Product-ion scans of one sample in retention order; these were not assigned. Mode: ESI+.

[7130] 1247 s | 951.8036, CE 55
73.1193: 74, 171.7377: 79, 315.0028: 88, 897.6284: 100

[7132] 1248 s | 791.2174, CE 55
77.8775: 100, 127.1300: 91, 211.0237: 96, 693.2699: 100

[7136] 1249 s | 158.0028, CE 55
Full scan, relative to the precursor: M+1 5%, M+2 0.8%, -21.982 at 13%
50.9892: 82, 53.6101: 93, 53.8474: 87, 55.5026: 76, 68.3786: 85, 85.8127: 100, 113.4377: 89

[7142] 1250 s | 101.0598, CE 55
52.7790: 93, 57.2700: 99, 57.5350: 100, 61.5030: 89, 66.6374: 95, 68.5392: 94, 71.0031: 95

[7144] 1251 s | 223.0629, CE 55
64.4430: 96, 83.2614: 78, 89.9081: 87, 94.2901: 97, 187.1614: 100

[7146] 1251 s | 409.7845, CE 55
95.9560: 79, 96.9325: 73, 289.1058: 96, 371.4076: 100

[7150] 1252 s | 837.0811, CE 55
61.5840: 64, 195.3503: 79, 200.3571: 97, 211.3791: 73, 279.3473: 91, 358.6472: 87, 596.8052: 100, 780.2531: 83

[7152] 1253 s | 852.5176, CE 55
80.0296: 71, 108.0277: 67, 141.9088: 85, 145.9775: 75, 314.7735: 86, 325.3946: 91, 463.7038: 88, 514.9924: 83, 848.0543: 100

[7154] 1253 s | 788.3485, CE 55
139.1526: 85, 174.0602: 82, 359.9686: 87, 528.9531: 100, 768.4386: 94

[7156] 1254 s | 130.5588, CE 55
53.0030: 4, 55.9352: 2, 57.9356: 9, 71.9300: 9, 78.9976: 5, 86.0969: 3, 88.1126: 100, 89.1157: 8, 90.9481: 4, 97.0080: 74
107.9506: 8, 108.9586: 3, 111.0235: 5, 116.9720: 6, 120.0237: 27, 125.9610: 21

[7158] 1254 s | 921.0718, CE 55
68.9403: 78, 107.8812: 93, 130.0676: 76, 337.2870: 88, 412.4555: 100

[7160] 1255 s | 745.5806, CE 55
55.6174: 93, 57.3545: 85, 59.1598: 72, 59.5409: 76, 79.3188: 95, 100.9516: 98, 190.8756: 99, 332.6299: 92, 598.7382: 100

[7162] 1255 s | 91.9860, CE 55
53.9232: 80, 60.8914: 82, 62.9907: 86, 73.0406: 84, 76.8912: 91, 79.9975: 100, 82.0848: 92, 86.9287: 88, 90.0783: 87

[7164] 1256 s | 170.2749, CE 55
56.9036: 76, 77.8777: 86, 79.0766: 90, 87.0779: 100

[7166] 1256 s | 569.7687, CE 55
85.9139: 89, 121.9413: 84, 452.1976: 99, 467.5420: 100, 479.2743: 90, 491.1056: 89

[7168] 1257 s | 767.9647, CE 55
75.8530: 88, 117.7327: 94, 158.2829: 89, 173.5168: 88, 180.3181: 100, 183.6414: 89, 183.6574: 87, 680.1085: 99

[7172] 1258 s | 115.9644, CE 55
61.8658: 90, 76.7067: 86, 92.5940: 76, 105.6851: 100, 108.2984: 72

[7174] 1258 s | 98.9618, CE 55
51.9173: 100, 58.2813: 79, 59.9168: 97, 60.8882: 75, 65.7932: 75, 77.5139: 76

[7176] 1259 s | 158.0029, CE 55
50.0589: 100, 64.0163: 84, 78.9459: 88, 104.1309: 97

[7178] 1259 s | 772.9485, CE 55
56.0852: 72, 67.6840: 76, 70.5215: 85, 76.7813: 87, 92.7018: 97, 118.3056: 82, 207.8364: 100, 473.8122: 93

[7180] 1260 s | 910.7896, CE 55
237.2570: 87, 389.3824: 100, 426.7484: 96, 431.9792: 80, 664.4212: 95, 887.5827: 96

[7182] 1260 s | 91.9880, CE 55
59.5742: 100, 75.2452: 98

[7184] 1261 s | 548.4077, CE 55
55.3355: 69, 61.1001: 73, 70.2498: 74, 85.4390: 76, 312.1272: 75, 441.4442: 100

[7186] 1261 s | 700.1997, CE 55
57.9411: 71, 114.0926: 78, 125.9875: 87, 189.8890: 94, 293.0948: 82, 666.2103: 100

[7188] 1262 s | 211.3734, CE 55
94.9327: 91, 174.0380: 94, 175.8438: 100, 176.1270: 99

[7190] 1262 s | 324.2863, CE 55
50.4271: 33, 56.9084: 37, 59.4178: 37, 60.4922: 38, 149.0231: 100, 227.9921: 50

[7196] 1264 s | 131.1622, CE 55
61.2925: 89, 62.4635: 100, 62.9067: 84

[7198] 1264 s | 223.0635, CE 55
54.9953: 80, 56.0788: 75, 77.0391: 89, 88.0569: 100, 101.0224: 87

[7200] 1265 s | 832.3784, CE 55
147.1140: 78, 166.8779: 77, 213.0954: 97, 336.1263: 85, 379.7637: 94, 379.9445: 92, 507.4827: 93, 516.8596: 100

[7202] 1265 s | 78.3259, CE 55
50.5061: 90, 53.3719: 81, 61.5278: 99, 62.6347: 100, 64.2857: 93

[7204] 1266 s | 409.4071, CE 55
64.2325: 82, 75.8287: 79, 78.1456: 85, 83.2280: 77, 98.4104: 82, 99.4557: 76, 100.3145: 85, 101.4841: 76, 107.0669: 73, 133.7358: 95
134.8725: 84, 181.6092: 100, 183.4782: 83, 240.8184: 92, 266.4615: 93

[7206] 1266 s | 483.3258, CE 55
52.5235: 82, 52.8584: 68, 57.2926: 77, 91.9879: 82, 112.1053: 82, 270.4241: 75, 388.5560: 100

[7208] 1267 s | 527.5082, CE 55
89.2696: 70, 100.3571: 85, 109.9079: 77, 175.0486: 72, 206.5285: 72, 460.9526: 100

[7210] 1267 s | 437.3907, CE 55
84.3001: 86, 85.7276: 89, 88.0763: 94, 126.4019: 100, 240.3876: 98

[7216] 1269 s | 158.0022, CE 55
51.2969: 69, 53.9764: 97, 58.2245: 95, 91.2911: 96, 103.6556: 93, 116.5353: 100, 124.9589: 99

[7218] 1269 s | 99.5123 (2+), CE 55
59.2055: 82, 78.5718: 87, 86.3004: 79, 86.5610: 95, 90.9893: 100, 109.9661: 88, 118.4011: 79, 138.4655: 92

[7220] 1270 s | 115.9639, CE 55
86.3055: 93, 90.1718: 100, 91.6265: 92

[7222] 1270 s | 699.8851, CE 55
66.0082: 72, 76.9929: 73, 97.9067: 80, 153.8784: 79, 313.8123: 90, 658.3842: 100, 669.9114: 100

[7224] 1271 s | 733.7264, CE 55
54.3847: 73, 59.5594: 93, 136.4885: 87, 167.0314: 86, 172.4742: 90, 340.9358: 100

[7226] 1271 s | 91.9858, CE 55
54.8552: 91, 61.2813: 96, 65.9575: 100, 66.7966: 92

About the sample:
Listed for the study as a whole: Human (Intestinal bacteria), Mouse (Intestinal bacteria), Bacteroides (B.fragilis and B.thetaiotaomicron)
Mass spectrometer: Thermo Q-Exactive HF
Preparation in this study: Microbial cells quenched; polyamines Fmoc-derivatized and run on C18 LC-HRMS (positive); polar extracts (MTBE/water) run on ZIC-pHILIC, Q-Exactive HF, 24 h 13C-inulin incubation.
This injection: material: culture medium supernatant; treatment: 13C-labelled inulin tracer; method: Fmoc-derivatization-LC-HRMS; time: 24 h
Data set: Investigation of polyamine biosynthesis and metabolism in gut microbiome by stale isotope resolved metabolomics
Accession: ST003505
